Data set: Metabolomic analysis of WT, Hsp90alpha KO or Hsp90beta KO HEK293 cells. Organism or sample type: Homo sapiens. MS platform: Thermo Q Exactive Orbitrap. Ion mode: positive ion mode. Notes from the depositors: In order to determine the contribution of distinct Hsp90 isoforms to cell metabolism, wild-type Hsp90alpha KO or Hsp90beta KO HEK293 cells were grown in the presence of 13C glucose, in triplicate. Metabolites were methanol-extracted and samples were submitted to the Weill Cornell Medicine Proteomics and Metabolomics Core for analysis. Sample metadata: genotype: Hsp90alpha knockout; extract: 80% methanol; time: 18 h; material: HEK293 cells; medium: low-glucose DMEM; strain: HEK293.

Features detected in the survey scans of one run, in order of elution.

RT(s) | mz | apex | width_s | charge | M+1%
400 | 337.669 | 4.7e4 | 10 | - | -
401 | 132.110 | 2.6e5 | 14 | - | -
401 | 205.121 | 1.5e5 | 11 | - | -
401 | 132.092 | 1.5e5 | 12 | - | -
401 | 132.091 | 1.4e5 | 14 | - | -
401 | 398.135 | 1.0e5 | 11 | - | -
401 | 472.226 | 9.3e4 | 14 | - | -
401 | 494.208 | 6.7e4 | 7 | - | -
401 | 77.724 | 6.1e4 | 6 | - | -
401 | 231.097 | 5.5e4 | 8 | - | -
401 | 134.102 | 4.6e4 | 17 | - | -
401 | 289.069 | 2.8e4 | 13 | - | -
402 | 132.089 | 1.7e5 | 8 | - | -
402 | 132.115 | 1.6e5 | 6 | - | -
402 | 326.192 | 1.1e5 | 14 | 1 | 20
402 | 438.242 | 1.1e5 | 12 | 1 | 22
402 | 293.128 | 1.0e5 | 17 | - | -
402 | 210.196 | 8.0e4 | 57 | - | -
402 | 488.203 | 7.2e4 | 13 | - | -
402 | 205.119 | 6.9e4 | 14 | - | -
402 | 160.097 | 6.8e4 | 15 | - | -
402 | 127.072 | 5.5e4 | 7 | - | -
402 | 158.607 | 5.4e4 | 8 | - | -
402 | 383.924 | 5.2e4 | 7 | - | -
402 | 111.725 | 5.0e4 | 10 | - | -
403 | 416.260 | 2.7e5 | 12 | 1 | 29
403 | 204.131 | 2.4e5 | 12 | - | -
403 | 466.222 | 2.3e5 | 13 | 1 | 27
403 | 215.139 | 1.9e5 | 28 | - | -
403 | 345.186 | 1.5e5 | 13 | 1 | 20
403 | 85.028 | 1.2e5 | 7 | - | -
403 | 204.136 | 1.1e5 | 14 | - | -
403 | 92.424 | 7.8e4 | 8 | - | -
403 | 329.142 | 7.7e4 | 11 | - | -
403 | 135.109 | 5.8e4 | 12 | - | -
403 | 75.031 | 5.6e4 | 11 | - | -
403 | 180.044 | 5.4e4 | 13 | - | -
403 | 154.084 | 5.3e4 | 13 | - | -
403 | 215.102 | 5.0e4 | 13 | - | -
403 | 257.116 | 4.8e4 | 13 | - | -
403 | 107.573 | 4.7e4 | 11 | - | -
403 | 358.702 | 3.0e4 | 5 | - | -
404 | 432.237 | 2.9e5 | 10 | 1 | 24
404 | 361.164 | 2.2e5 | 12 | 1 | 18
404 | 450.244 | 1.8e5 | 13 | 1 | 44
404 | 175.107 | 1.0e5 | 11 | - | -
404 | 225.029 | 7.4e4 | 21 | - | -
404 | 301.142 | 7.3e4 | 12 | - | -
404 | 714.638 | 6.5e4 | 8 | - | -
404 | 406.522 | 6.3e4 | 10 | - | -
404 | 234.024 | 6.0e4 | 8 | - | -
404 | 217.092 | 5.0e4 | 12 | - | -
404 | 261.043 | 5.0e4 | 6 | - | -
404 | 460.223 | 4.5e4 | 7 | - | -
404 | 86.692 | 4.4e4 | 7 | - | -
406 | 185.058 | 1.6e5 | 13 | - | -
406 | 321.201 | 1.6e5 | 8 | - | -
406 | 252.101 | 9.1e4 | 10 | - | -
406 | 476.201 | 7.3e4 | 11 | - | -
406 | 207.040 | 7.3e4 | 8 | - | -
406 | 383.146 | 6.0e4 | 11 | - | -
406 | 454.219 | 5.6e4 | 10 | - | -
406 | 321.656 | 5.4e4 | 6 | - | -
407 | 132.061 | 9.7e4 | 12 | - | -
407 | 204.108 | 9.4e4 | 12 | - | -
407 | 102.032 | 5.8e4 | 6 | - | -
407 | 136.112 | 5.8e4 | 170 | - | -
407 | 70.149 | 4.7e4 | 5 | - | -
407 | 84.112 | 4.6e4 | 7 | - | -
407 | 112.076 | 3.9e4 | 14 | - | -
408 | 255.118 | 2.9e5 | 44 | - | -
408 | 277.100 | 1.0e5 | 13 | - | -
408 | 182.048 | 9.0e4 | 14 | - | -
408 | 303.191 | 7.2e4 | 10 | - | -
408 | 192.101 | 6.9e4 | 17 | - | -
408 | 151.086 | 3.9e4 | 10 | - | -
408 | 168.801 | 2.8e4 | 7 | - | -
409 | 134.027 | 5.9e4 | 7 | - | -
409 | 118.093 | 5.3e4 | 6 | - | -
409 | 187.116 | 5.2e4 | 7 | - | -
409 | 98.975 | 3.9e4 | 10 | - | -
409 | 212.043 | 3.8e4 | 20 | - | -
410 | 156.042 | 2.0e5 | 13 | - | -
410 | 119.083 | 1.6e5 | 13 | - | -
410 | 423.143 | 9.1e4 | 12 | - | -
410 | 408.148 | 5.7e4 | 11 | - | -
410 | 135.055 | 4.5e4 | 17 | - | -
410 | 146.019 | 3.8e4 | 13 | - | -
412 | 322.040 | 1.0e5 | 7 | - | -
412 | 124.024 | 5.5e4 | 12 | - | -
412 | 97.076 | 5.1e4 | 10 | - | -
412 | 128.954 | 3.9e4 | 10 | - | -
412 | 251.185 | 3.8e4 | 12 | - | -
412 | 149.023 | 3.5e4 | 10 | - | -
412 | 297.105 | 3.2e4 | 12 | - | -
412 | 126.091 | 3.1e4 | 8 | - | -
413 | 209.092 | 3.3e5 | 17 | - | -
413 | 159.027 | 7.4e4 | 16 | - | -
413 | 349.059 | 5.8e4 | 22 | - | -
413 | 300.094 | 5.0e4 | 8 | - | -
413 | 255.145 | 4.2e4 | 16 | - | -
413 | 475.169 | 3.6e4 | 13 | - | -
413 | 390.348 | 3.2e4 | 16 | - | -
413 | 396.166 | 3.2e4 | 17 | - | -
414 | 118.090 | 2.9e5 | 10 | - | -
414 | 297.090 | 1.1e5 | 20 | - | -
414 | 242.111 | 7.3e4 | 11 | - | -
414 | 445.125 | 6.0e4 | 10 | - | -
414 | 275.123 | 5.8e4 | 17 | - | -
414 | 283.114 | 5.0e4 | 10 | - | -
414 | 407.165 | 4.2e4 | 6 | - | -
414 | 178.072 | 3.6e4 | 8 | - | -
414 | 113.071 | 3.3e4 | 16 | - | -
414 | 191.128 | 3.3e4 | 20 | - | -
414 | 375.179 | 3.2e4 | 17 | - | -
414 | 102.124 | 3.0e4 | 5 | - | -
415 | 505.174 | 1.8e5 | 13 | 1 | 20
415 | 359.178 | 1.8e5 | 8 | - | -
415 | 294.080 | 1.7e5 | 24 | - | -
415 | 295.083 | 1.0e5 | 20 | - | -
415 | 272.098 | 9.4e4 | 24 | - | -
415 | 340.067 | 7.4e4 | 8 | - | -
415 | 453.187 | 7.3e4 | 12 | - | -
415 | 740.248 | 6.4e4 | 7 | - | -
415 | 118.079 | 6.1e4 | 8 | - | -
415 | 718.266 | 5.7e4 | 5 | - | -
415 | 192.065 | 4.9e4 | 12 | - | -
415 | 280.055 | 4.2e4 | 14 | - | -
415 | 532.162 | 4.0e4 | 7 | - | -
415 | 515.196 | 3.8e4 | 7 | - | -
415 | 340.118 | 3.2e4 | 14 | - | -
415 | 241.227 | 3.2e4 | 11 | - | -
415 | 331.002 | 3.0e4 | 19 | - | -
417 | 274.104 | 3.3e5 | 18 | - | -
417 | 499.156 | 2.7e5 | 12 | 1 | 18
417 | 510.180 | 1.5e5 | 11 | 1 | 24
417 | 559.150 | 1.3e5 | 8 | - | -
417 | 273.101 | 7.0e4 | 12 | - | -
417 | 210.095 | 5.5e4 | 17 | - | -
417 | 155.118 | 3.8e4 | 11 | - | -
417 | 149.091 | 3.3e4 | 8 | - | -
417 | 113.107 | 3.0e4 | 17 | - | -
418 | 258.073 | 3.7e5 | 13 | 1 | 6
418 | 312.060 | 1.3e5 | 23 | - | -
418 | 461.197 | 1.2e5 | 11 | 1 | 32
418 | 257.074 | 8.6e4 | 12 | - | -
418 | 221.115 | 7.7e4 | 14 | - | -
418 | 155.081 | 4.5e4 | 13 | - | -
418 | 526.145 | 4.2e4 | 7 | - | -
418 | 537.167 | 4.0e4 | 8 | - | -
418 | 236.112 | 3.7e4 | 52 | - | -
418 | 300.058 | 3.6e4 | 20 | - | -
418 | 636.256 | 3.6e4 | 11 | - | -
418 | 526.258 | 3.6e4 | 7 | - | -
418 | 630.239 | 2.9e4 | 10 | - | -
419 | 411.141 | 2.3e5 | 20 | 1 | 21
419 | 395.163 | 1.3e5 | 20 | - | -
419 | 337.113 | 1.2e5 | 18 | - | -
419 | 400.182 | 1.1e5 | 12 | - | -
419 | 138.043 | 8.5e4 | 14 | - | -
419 | 243.097 | 7.0e4 | 17 | - | -
419 | 188.128 | 6.4e4 | 8 | - | -
419 | 646.216 | 4.6e4 | 8 | - | -
419 | 564.166 | 4.4e4 | 10 | - | -
419 | 123.092 | 3.9e4 | 8 | - | -
420 | 184.097 | 3.3e5 | 16 | - | -
420 | 373.181 | 2.8e5 | 18 | 1 | 33
420 | 305.124 | 1.7e5 | 13 | - | -
420 | 454.185 | 9.7e4 | 14 | - | -
420 | 351.212 | 9.6e4 | 10 | - | -
420 | 265.085 | 8.2e4 | 17 | - | -
420 | 221.092 | 6.9e4 | 12 | - | -
420 | 275.108 | 5.3e4 | 13 | - | -
420 | 652.233 | 3.9e4 | 12 | - | -
421 | 334.159 | 7.7e4 | 14 | - | -
421 | 362.058 | 6.4e4 | 12 | - | -
421 | 217.092 | 4.6e4 | 8 | - | -
423 | 406.516 | 8.7e4 | 10 | - | -
423 | 174.124 | 5.2e4 | 12 | - | -
423 | 83.034 | 4.9e4 | 7 | - | -
423 | 417.158 | 4.2e4 | 12 | - | -
423 | 156.102 | 4.0e4 | 20 | - | -
424 | 248.149 | 3.6e5 | 17 | 1 | 17
424 | 345.187 | 1.3e5 | 16 | - | -
424 | 301.143 | 8.8e4 | 12 | - | -
424 | 208.075 | 8.1e4 | 5 | - | -
424 | 87.986 | 6.8e4 | 12 | - | -
424 | 148.769 | 6.7e4 | 25 | - | -
424 | 564.217 | 5.5e4 | 10 | - | -
424 | 327.077 | 5.4e4 | 22 | - | -
424 | 346.161 | 4.6e4 | 25 | - | -
424 | 140.071 | 3.3e4 | 22 | - | -
425 | 416.260 | 3.0e5 | 13 | 1 | 34
425 | 326.192 | 1.2e5 | 12 | - | -
425 | 227.919 | 8.6e4 | 10 | - | -
425 | 131.110 | 7.8e4 | 10 | - | -
425 | 558.201 | 6.4e4 | 8 | - | -
425 | 138.066 | 6.0e4 | 23 | - | -
425 | 389.122 | 6.0e4 | 13 | - | -
426 | 432.237 | 2.7e5 | 12 | 1 | 19
426 | 364.151 | 2.4e5 | 17 | 1 | 17
426 | 361.164 | 2.4e5 | 13 | 1 | 11
426 | 178.134 | 1.1e5 | 24 | - | -
426 | 454.219 | 8.0e4 | 15 | - | -
426 | 322.040 | 6.9e4 | 13 | - | -
426 | 476.166 | 6.2e4 | 21 | - | -
426 | 348.174 | 5.9e4 | 11 | - | -
426 | 460.223 | 5.8e4 | 12 | - | -
426 | 395.139 | 5.8e4 | 10 | - | -
426 | 87.093 | 5.6e4 | 6 | - | -
426 | 230.069 | 5.4e4 | 12 | - | -
426 | 151.086 | 4.7e4 | 25 | - | -
426 | 226.048 | 4.0e4 | 58 | - | -
427 | 132.110 | 3.3e5 | 12 | - | -
427 | 342.133 | 1.8e5 | 11 | - | -
427 | 84.081 | 1.5e5 | 46 | - | -
427 | 132.114 | 1.2e5 | 12 | - | -
427 | 132.114 | 1.1e5 | 19 | - | -
427 | 438.242 | 1.0e5 | 16 | 1 | 35
427 | 714.612 | 1.0e5 | 10 | - | -
427 | 406.534 | 8.0e4 | 12 | - | -
427 | 416.223 | 5.1e4 | 7 | - | -
427 | 411.105 | 5.1e4 | 6 | - | -
429 | 714.639 | 9.0e4 | 5 | - | -
429 | 214.091 | 8.4e4 | 57 | - | -
429 | 158.081 | 8.2e4 | 13 | - | -
429 | 301.107 | 7.0e4 | 10 | - | -
429 | 476.202 | 6.8e4 | 13 | - | -
429 | 161.091 | 6.6e4 | 10 | - | -
429 | 132.122 | 6.5e4 | 17 | - | -
429 | 132.066 | 5.9e4 | 26 | - | -
429 | 124.075 | 5.6e4 | 22 | - | -
429 | 185.092 | 4.3e4 | 30 | - | -
429 | 326.155 | 4.1e4 | 6 | - | -
429 | 155.118 | 3.9e4 | 43 | - | -
429 | 136.021 | 3.7e4 | 6 | - | -
429 | 82.065 | 3.7e4 | 14 | - | -
429 | 289.069 | 3.4e4 | 6 | - | -
429 | 246.144 | 3.4e4 | 6 | - | -
430 | 176.029 | 3.4e5 | 12 | - | -
430 | 225.029 | 6.8e4 | 26 | - | -
430 | 383.146 | 6.1e4 | 13 | - | -
430 | 329.142 | 5.6e4 | 17 | - | -
430 | 417.121 | 5.2e4 | 7 | - | -
430 | 176.092 | 4.9e4 | 17 | - | -
430 | 234.024 | 4.8e4 | 16 | - | -
430 | 179.102 | 4.4e4 | 11 | - | -
430 | 180.077 | 3.8e4 | 11 | - | -
430 | 256.120 | 3.7e4 | 16 | - | -
430 | 106.046 | 3.1e4 | 22 | - | -
430 | 189.123 | 2.8e4 | 18 | - | -
431 | 160.108 | 1.4e5 | 14 | - | -
431 | 364.115 | 6.1e4 | 10 | - | -
431 | 252.065 | 5.0e4 | 14 | - | -
431 | 333.133 | 4.5e4 | 11 | - | -
431 | 423.200 | 4.4e4 | 10 | - | -
431 | 164.143 | 3.8e4 | 52 | - | -
431 | 405.127 | 3.5e4 | 15 | - | -
431 | 102.124 | 3.3e4 | 14 | - | -
431 | 296.053 | 3.3e4 | 15 | - | -
431 | 294.206 | 3.3e4 | 4 | - | -
431 | 112.076 | 3.2e4 | 95 | - | -
432 | 164.056 | 6.4e4 | 11 | - | -
432 | 177.069 | 5.0e4 | 27 | - | -
432 | 407.223 | 3.7e4 | 9 | - | -
433 | 132.098 | 2.7e5 | 10 | - | -
433 | 138.055 | 1.8e5 | 27 | - | -
433 | 221.033 | 4.4e4 | 9 | - | -
433 | 321.109 | 3.7e4 | 11 | - | -
433 | 169.133 | 2.8e4 | 20 | - | -
435 | 262.059 | 8.3e4 | 11 | - | -
435 | 190.014 | 6.7e4 | 11 | - | -
435 | 205.056 | 5.8e4 | 11 | - | -
435 | 186.038 | 4.8e4 | 15 | - | -
435 | 123.092 | 2.9e4 | 51 | - | -
436 | 211.996 | 1.7e5 | 11 | - | -
436 | 146.081 | 1.1e5 | 21 | - | -
436 | 288.032 | 3.8e4 | 10 | - | -
437 | 128.954 | 1.0e5 | 14 | - | -
437 | 175.108 | 7.0e4 | 16 | - | -
437 | 216.058 | 3.5e4 | 10 | - | -
437 | 86.024 | 2.8e4 | 10 | - | -
438 | 236.050 | 1.1e5 | 14 | - | -
438 | 168.063 | 5.0e4 | 16 | - | -
438 | 262.981 | 3.9e4 | 10 | - | -
438 | 334.054 | 3.5e4 | 9 | - | -
440 | 174.112 | 4.3e4 | 24 | - | -
440 | 396.120 | 3.8e4 | 9 | - | -
440 | 179.994 | 3.2e4 | 9 | - | -
440 | 127.050 | 2.9e4 | 66 | - | -
441 | 374.138 | 4.0e4 | 14 | - | -
442 | 170.117 | 1.4e5 | 17 | - | -
442 | 196.058 | 1.1e5 | 11 | - | -
442 | 174.076 | 8.4e4 | 12 | - | -
442 | 207.103 | 3.4e4 | 9 | - | -
442 | 251.185 | 3.2e4 | 62 | - | -
442 | 217.107 | 2.9e4 | 47 | - | -
443 | 156.065 | 7.6e4 | 12 | - | -
443 | 214.064 | 4.4e4 | 14 | - | -
443 | 222.112 | 2.9e4 | 11 | - | -
443 | 284.070 | 2.8e4 | 10 | - | -
445 | 303.065 | 1.1e5 | 19 | - | -
445 | 334.038 | 3.7e4 | 14 | - | -
445 | 276.144 | 3.4e4 | 12 | - | -
445 | 287.087 | 3.2e4 | 24 | - | -
445 | 382.108 | 3.1e4 | 11 | - | -
445 | 211.069 | 2.8e4 | 12 | - | -
445 | 218.092 | 2.8e4 | 15 | - | -
446 | 334.159 | 2.8e5 | 15 | 1 | 11
446 | 244.079 | 1.9e5 | 21 | - | -
446 | 199.001 | 1.1e5 | 151 | - | -
446 | 360.126 | 7.5e4 | 14 | - | -
446 | 205.105 | 6.3e4 | 6 | - | -
446 | 282.164 | 6.2e4 | 19 | - | -
446 | 200.996 | 5.0e4 | 40 | - | -
446 | 245.017 | 4.5e4 | 14 | - | -
446 | 409.186 | 4.4e4 | 10 | - | -
446 | 475.132 | 4.3e4 | 15 | - | -
446 | 160.076 | 4.3e4 | 16 | - | -
446 | 188.079 | 4.3e4 | 9 | - | -
447 | 150.051 | 2.5e5 | 15 | - | -
447 | 356.141 | 2.2e5 | 12 | 1 | 11
447 | 170.060 | 1.5e5 | 14 | - | -
447 | 266.074 | 1.3e5 | 15 | - | -
447 | 243.053 | 1.2e5 | 14 | - | -
447 | 194.084 | 1.1e5 | 20 | - | -
447 | 150.049 | 1.0e5 | 9 | - | -
447 | 328.138 | 8.5e4 | 11 | - | -
447 | 420.093 | 7.0e4 | 15 | - | -
447 | 206.094 | 6.9e4 | 15 | - | -
447 | 447.133 | 5.3e4 | 11 | - | -
447 | 140.969 | 4.8e4 | 9 | - | -
447 | 143.073 | 4.1e4 | 14 | - | -
447 | 469.115 | 3.8e4 | 15 | - | -
447 | 344.091 | 3.4e4 | 10 | - | -
447 | 199.180 | 3.4e4 | 19 | - | -
447 | 230.045 | 3.1e4 | 6 | - | -
448 | 146.060 | 3.3e5 | 14 | 1 | 11
448 | 144.081 | 1.9e5 | 15 | - | -
448 | 414.076 | 1.4e5 | 16 | 1 | 20
448 | 132.081 | 1.3e5 | 14 | - | -
448 | 244.092 | 9.1e4 | 14 | - | -
448 | 596.184 | 7.3e4 | 10 | - | -
448 | 112.050 | 6.7e4 | 20 | - | -
448 | 350.120 | 6.4e4 | 11 | - | -
448 | 371.192 | 5.1e4 | 15 | - | -
448 | 118.065 | 4.7e4 | 17 | - | -
448 | 422.213 | 4.5e4 | 17 | - | -
448 | 290.134 | 3.9e4 | 11 | - | -
448 | 169.079 | 3.7e4 | 74 | - | -
448 | 168.123 | 3.2e4 | 55 | - | -
448 | 212.103 | 2.9e4 | 12 | - | -
448 | 269.124 | 2.9e4 | 7 | - | -
448 | 156.138 | 2.8e4 | 56 | - | -
448 | 261.121 | 2.8e4 | 19 | - | -
448 | 431.168 | 2.8e4 | 5 | - | -
450 | 227.079 | 3.4e5 | 11 | 1 | 16
450 | 392.094 | 2.6e5 | 14 | 1 | 22
450 | 297.105 | 1.5e5 | 12 | - | -
450 | 541.146 | 1.3e5 | 11 | - | -
450 | 275.123 | 1.3e5 | 14 | - | -
450 | 154.071 | 1.1e5 | 15 | - | -
450 | 525.168 | 7.4e4 | 11 | 1 | 44
450 | 130.065 | 7.2e4 | 16 | - | -
450 | 563.128 | 6.3e4 | 11 | - | -
450 | 508.089 | 6.3e4 | 11 | - | -
450 | 585.109 | 5.2e4 | 12 | - | -
450 | 172.040 | 5.0e4 | 11 | - | -
450 | 235.080 | 4.9e4 | 16 | - | -
450 | 444.195 | 4.8e4 | 14 | - | -
450 | 208.064 | 4.1e4 | 14 | - | -
450 | 492.111 | 4.0e4 | 11 | - | -
450 | 312.116 | 3.7e4 | 10 | - | -
450 | 207.159 | 3.5e4 | 40 | - | -
450 | 204.087 | 3.4e4 | 35 | - | -
450 | 195.025 | 3.4e4 | 20 | - | -
450 | 547.150 | 3.3e4 | 9 | - | -
450 | 206.055 | 3.2e4 | 29 | - | -
450 | 257.113 | 3.2e4 | 12 | - | -
450 | 640.147 | 3.0e4 | 9 | - | -
450 | 269.024 | 2.9e4 | 24 | - | -
451 | 337.056 | 4.0e5 | 12 | 1 | 10
451 | 270.058 | 2.3e5 | 20 | 1 | 13
451 | 151.055 | 1.8e5 | 15 | - | -
451 | 343.060 | 9.4e4 | 15 | - | -
451 | 365.055 | 8.0e4 | 14 | - | -
451 | 156.077 | 7.0e4 | 30 | - | -
451 | 134.031 | 5.7e4 | 15 | - | -
451 | 398.099 | 5.1e4 | 15 | - | -
451 | 273.075 | 3.8e4 | 20 | - | -
451 | 140.107 | 3.8e4 | 46 | - | -
451 | 152.047 | 3.6e4 | 21 | - | -
451 | 196.018 | 3.0e4 | 15 | - | -
452 | 151.058 | 4.0e5 | 14 | - | -
452 | 300.174 | 3.2e5 | 26 | 1 | 9
452 | 359.038 | 2.5e5 | 15 | - | -
452 | 378.082 | 1.6e5 | 12 | - | -
452 | 486.107 | 1.4e5 | 11 | 1 | 33
452 | 321.078 | 1.2e5 | 14 | - | -
452 | 470.129 | 1.2e5 | 10 | 1 | 30
